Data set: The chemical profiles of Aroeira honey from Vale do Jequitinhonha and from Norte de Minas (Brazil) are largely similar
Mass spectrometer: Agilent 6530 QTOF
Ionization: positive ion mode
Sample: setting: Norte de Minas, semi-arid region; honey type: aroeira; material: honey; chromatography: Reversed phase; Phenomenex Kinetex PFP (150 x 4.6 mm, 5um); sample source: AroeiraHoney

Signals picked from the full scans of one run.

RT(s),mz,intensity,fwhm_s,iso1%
524,261.042,1.1e3,9,-
524,211.088,2.4e3,5,-
525,373.183,2.7e3,5,-
525,155.155,3.0e3,16,-
525,116.976,2.7e3,23,-
525,271.110,1.9e3,5,-
525,345.149,1.7e3,8,-
525,334.108,1.6e3,16,-
525,217.105,1.1e3,23,-
525,207.030,1.0e3,4,-
526,144.102,1.2e3,10,-
526,355.073,1.0e3,3,-
527,499.141,2.1e3,3,-
527,371.229,1.3e3,10,-
527,376.101,1.2e3,6,-
527,255.115,9.8e2,6,-
527,347.122,2.2e3,20,31
527,318.122,1.2e3,6,-
527,126.948,1.2e3,7,-
527,121.099,9.8e2,8,-
528,322.202,4.1e3,4,-
528,228.160,1.5e3,4,-
528,372.172,2.9e3,6,-
528,223.095,2.1e3,6,-
528,151.113,1.1e3,7,-
528,313.122,1.1e3,9,-
528,365.135,1.1e3,8,-
528,216.121,1.0e3,4,-
529,111.087,1.3e3,6,-
529,392.287,1.0e3,4,-
529,465.186,1.1e3,6,-
529,376.198,1.1e3,4,-
530,329.173,2.6e3,12,-
530,469.168,1.8e3,4,-
530,243.090,1.1e3,4,-
530,194.120,1.1e3,10,-
531,240.978,1.2e3,6,-
531,263.024,1.1e3,6,-
531,152.048,1.0e3,5,-
531,355.104,4.2e3,5,-
531,135.044,3.8e3,6,-
531,425.150,2.6e3,3,37
531,315.158,2.2e3,4,-
531,209.116,1.8e3,10,-
531,311.150,1.7e3,6,-
531,228.031,1.4e3,6,-
531,360.134,1.0e3,7,-
532,586.131,3.8e3,5,27
532,393.298,3.5e3,13,22
532,118.981,3.4e3,5,-
532,425.053,2.9e3,5,-
532,403.070,2.6e3,5,-
532,105.037,1.9e3,6,-
532,156.033,1.8e3,4,-
532,306.096,1.7e3,5,-
532,207.030,1.3e3,8,-
532,387.147,1.3e3,4,-
532,343.141,1.2e3,4,-
532,225.109,1.2e3,11,-
532,399.127,1.2e3,9,-
532,431.181,1.1e3,6,-
532,229.134,1.1e3,8,-
532,370.084,1.1e3,4,-
532,538.137,1.1e3,3,-
532,507.207,1.1e3,6,-
532,411.163,1.0e3,3,-
532,159.042,4.2e3,5,-
532,236.986,3.9e3,5,-
532,567.118,3.8e3,3,30
532,607.110,2.6e3,3,-
532,401.032,2.5e3,4,-
532,369.080,2.0e3,5,-
532,629.089,1.9e3,3,-
532,583.134,1.7e3,4,-
532,943.991,1.7e3,7,-
532,107.050,1.3e3,15,-
532,147.983,1.1e3,6,-
532,303.012,1.1e3,6,-
533,208.990,3.1e3,5,-
533,254.952,2.5e3,6,-
533,351.104,2.4e3,7,-
533,300.980,2.1e3,7,-
533,238.979,2.1e3,10,-
533,253.030,2.0e3,6,-
533,225.035,1.9e3,5,-
533,431.068,1.7e3,5,-
533,353.119,1.5e3,6,-
533,377.087,1.4e3,4,-
533,128.072,1.4e3,7,-
533,360.105,1.4e3,6,-
533,119.049,1.2e3,6,-
533,148.991,1.1e3,6,-
533,193.018,1.1e3,5,-
533,313.176,1.1e3,11,-
533,290.161,1.0e3,4,-
533,178.087,4.1e3,6,-
533,373.183,3.6e3,4,-
533,264.980,3.2e3,5,-
533,321.096,2.3e3,6,-
533,441.297,1.9e3,10,-
533,401.079,1.4e3,5,-
533,143.046,1.1e3,4,-
533,547.198,1.0e3,6,-
533,304.188,1.0e3,8,-
534,250.010,2.5e3,5,-
534,499.145,1.7e3,5,-
534,223.001,1.6e3,3,-
534,235.025,1.5e3,5,-
534,123.098,1.4e3,12,-
534,249.047,1.4e3,9,-
534,117.071,1.6e3,5,-
535,195.093,1.8e3,5,-
535,353.305,1.1e3,15,-
535,135.081,1.1e3,11,-
535,441.172,9.8e2,8,-
535,267.121,1.7e3,5,-
535,305.149,1.4e3,3,-
535,279.161,1.2e3,9,-
536,266.139,2.4e3,8,-
536,381.143,2.3e3,11,-
536,245.138,1.3e3,3,-
536,513.156,1.2e3,2,-
536,293.100,3.9e3,4,-
536,130.065,2.3e3,5,-
536,179.069,2.2e3,6,-
536,114.950,9.8e2,8,-
537,299.103,2.9e3,5,-
537,133.065,1.2e3,9,-
537,151.074,1.0e3,8,-
538,359.131,3.6e3,5,-
538,365.155,1.3e3,4,-
538,219.048,1.0e3,12,-
538,327.202,2.5e3,5,-
538,123.102,1.9e3,5,-
538,351.133,1.7e3,3,-
538,149.062,1.5e3,9,-
538,243.942,1.2e3,8,-
539,345.151,2.3e3,6,-
539,117.060,1.2e3,6,-
539,107.074,3.6e3,23,-
539,118.065,2.0e3,5,-
539,117.057,1.6e3,7,-
539,264.124,1.4e3,7,-
539,480.255,1.2e3,7,-
539,104.107,1.0e3,4,-
540,153.129,3.2e3,5,20
540,128.049,1.6e3,4,-
540,135.117,3.1e3,6,-
540,105.070,2.7e3,5,-
540,218.118,2.6e3,8,-
540,195.157,2.5e3,5,-
540,107.084,2.4e3,3,-
540,273.181,1.2e3,4,-
540,261.043,1.1e3,10,-
540,111.080,1.1e3,5,-
541,126.949,1.1e3,12,-
541,239.128,2.5e3,4,-
541,303.105,2.0e3,5,-
541,257.128,1.3e3,3,-
542,261.114,2.5e3,4,-
542,221.119,1.5e3,4,-
542,209.115,1.4e3,5,-
542,304.118,1.3e3,3,-
542,170.996,1.2e3,25,-
542,279.157,1.1e3,6,-
542,167.035,1.1e3,7,-
542,281.136,1.6e3,4,-
542,161.096,1.3e3,6,-
542,336.105,1.1e3,8,-
542,221.115,1.1e3,7,-
542,114.055,1.0e3,11,-
543,333.146,2.8e3,7,-
543,245.135,2.6e3,10,-
543,133.927,2.0e3,4,-
543,225.110,1.7e3,7,-
543,419.316,1.1e3,10,-
543,126.968,1.4e3,29,-
543,144.103,9.9e2,9,-
544,363.163,3.2e3,4,-
544,179.071,2.6e3,5,-
544,220.134,2.5e3,4,-
544,110.070,1.6e3,11,-
544,201.123,1.3e3,11,-
544,285.160,2.3e3,7,27
545,118.919,2.9e3,37,-
546,276.159,3.0e3,5,-
546,275.148,2.2e3,5,-
546,267.120,1.9e3,4,-
546,315.157,1.5e3,9,-
546,195.093,1.5e3,4,-
546,371.167,1.2e3,6,-
547,329.172,2.1e3,22,-
547,186.149,1.4e3,18,-
547,167.106,1.1e3,5,-
547,273.183,1.0e3,8,-
547,124.038,9.8e2,8,-
547,344.134,2.3e3,4,-
547,130.064,1.2e3,6,-
547,279.160,1.0e3,5,-
547,136.113,9.9e2,7,-
